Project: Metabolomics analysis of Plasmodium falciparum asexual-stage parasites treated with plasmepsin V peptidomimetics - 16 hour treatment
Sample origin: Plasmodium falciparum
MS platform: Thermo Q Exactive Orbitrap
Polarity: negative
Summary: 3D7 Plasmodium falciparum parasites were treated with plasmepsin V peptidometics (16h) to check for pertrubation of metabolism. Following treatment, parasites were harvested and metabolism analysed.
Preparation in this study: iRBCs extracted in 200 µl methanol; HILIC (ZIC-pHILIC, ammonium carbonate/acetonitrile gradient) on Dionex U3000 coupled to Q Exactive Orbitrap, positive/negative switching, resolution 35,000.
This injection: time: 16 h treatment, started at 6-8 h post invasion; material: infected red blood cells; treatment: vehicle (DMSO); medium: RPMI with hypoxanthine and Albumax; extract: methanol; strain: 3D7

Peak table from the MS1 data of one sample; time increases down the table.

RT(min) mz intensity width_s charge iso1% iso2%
8.16 633.297 8.2e4 7 - - -
8.16 277.144 6.8e4 18 - - -
8.16 599.833 6.4e4 4 - - -
8.17 188.922 2.0e5 106 - - -
8.17 102.990 1.2e5 32 - - -
8.17 122.958 1.2e5 61 - - -
8.17 610.824 1.1e5 7 - - -
8.17 188.962 1.1e5 21 - - -
8.17 792.244 1.0e5 40 - - -
8.17 833.744 8.2e4 9 - - -
8.17 437.977 5.9e4 10 - - -
8.19 94.980 2.6e5 37 - - -
8.19 401.370 2.5e5 110 - - -
8.19 188.968 2.1e5 14 - - -
8.19 188.905 1.7e5 9 - - -
8.19 188.916 1.3e5 19 - - -
8.19 760.755 1.3e5 22 - - -
8.19 122.950 1.3e5 6 - - -
8.19 686.282 1.3e5 14 - - -
8.19 100.996 1.2e5 9 - - -
8.19 228.901 1.1e5 31 - - -
8.19 206.983 8.7e4 8 - - -
8.19 845.231 8.6e4 11 - - -
8.19 294.960 8.0e4 19 - - -
8.19 557.842 6.9e4 9 - - -
8.19 144.996 6.2e4 7 - - -
8.19 184.997 6.2e4 8 - - -
8.19 334.964 6.1e4 9 - - -
8.19 400.956 6.0e4 11 - - -
8.20 188.910 1.9e5 15 - - -
8.20 122.952 1.5e5 14 - - -
8.20 663.806 1.2e5 12 - - -
8.20 100.973 1.1e5 6 - - -
8.20 758.774 1.0e5 8 - - -
8.20 294.849 7.0e4 11 - - -
8.20 144.955 6.2e4 6 - - -
8.22 122.983 1.5e5 14 - - -
8.22 228.887 1.4e5 10 - - -
8.22 310.031 1.3e5 13 - - -
8.22 160.025 1.2e5 9 - - -
8.22 122.977 9.4e4 9 - - -
8.22 100.998 9.3e4 11 - - -
8.22 351.094 8.6e4 13 - - -
8.23 188.973 1.6e5 9 - - -
8.23 228.913 9.5e4 12 - - -
8.25 226.049 1.7e5 13 - - -
8.25 515.850 1.2e5 13 - - -
8.25 122.000 8.4e4 8 - - -
8.27 245.129 2.9e5 13 1 13 -
8.27 270.038 1.8e5 12 - - -
8.27 537.832 1.5e5 31 - - -
8.27 332.013 1.2e5 9 - - -
8.27 694.808 1.1e5 5 - - -
8.27 485.853 9.5e4 5 - - -
8.27 397.985 8.1e4 9 - - -
8.28 228.908 1.5e5 88 - - -
8.28 1089.636 7.9e4 24 - - -
8.28 1085.307 7.5e4 9 - - -
8.28 157.051 6.4e4 19 - - -
8.30 368.384 2.7e5 75 - - -
8.30 442.863 1.3e5 13 - - -
8.30 1001.333 1.0e5 6 - - -
8.30 142.982 1.0e5 7 - - -
8.30 163.963 7.7e4 7 - - -
8.30 325.904 7.4e4 5 - - -
8.30 800.771 7.3e4 15 - - -
8.31 860.049 1.3e5 8 - - -
8.31 557.843 8.1e4 7 - - -
8.33 122.977 9.9e4 6 - - -
8.35 1014.673 3.2e5 122 - - -
8.35 348.888 2.1e5 33 - - -
8.35 613.299 1.1e5 21 - - -
8.35 727.779 1.0e5 5 - - -
8.35 906.735 7.4e4 9 - - -
8.35 1116.639 6.3e4 14 - - -
8.36 390.379 6.0e4 13 - - -
8.38 100.978 1.0e5 11 - - -
8.38 495.841 9.7e4 6 - - -
8.38 641.825 8.4e4 13 - - -
8.38 719.097 6.2e4 8 - - -
8.39 1098.655 1.7e5 33 - - -
8.39 473.859 1.5e5 10 - - -
8.39 838.059 1.2e5 9 - - -
8.39 724.775 7.9e4 4 - - -
8.39 100.972 7.7e4 12 - - -
8.41 908.708 3.6e5 125 - - -
8.41 683.441 2.4e5 18 - - -
8.41 169.098 1.5e5 123 - - -
8.41 368.885 1.4e5 12 - - -
8.41 825.228 8.7e4 16 - - -
8.41 730.785 6.3e4 6 - - -
8.41 163.994 6.1e4 39 - - -
8.42 207.953 3.0e5 123 - - -
8.42 719.265 1.1e5 16 - - -
8.42 700.485 7.3e4 11 - - -
8.42 817.401 7.0e4 10 - - -
8.44 145.979 1.7e5 126 - - -
8.44 621.815 1.7e5 29 - - -
8.44 866.719 1.2e5 9 - - -
8.44 188.911 1.1e5 17 - - -
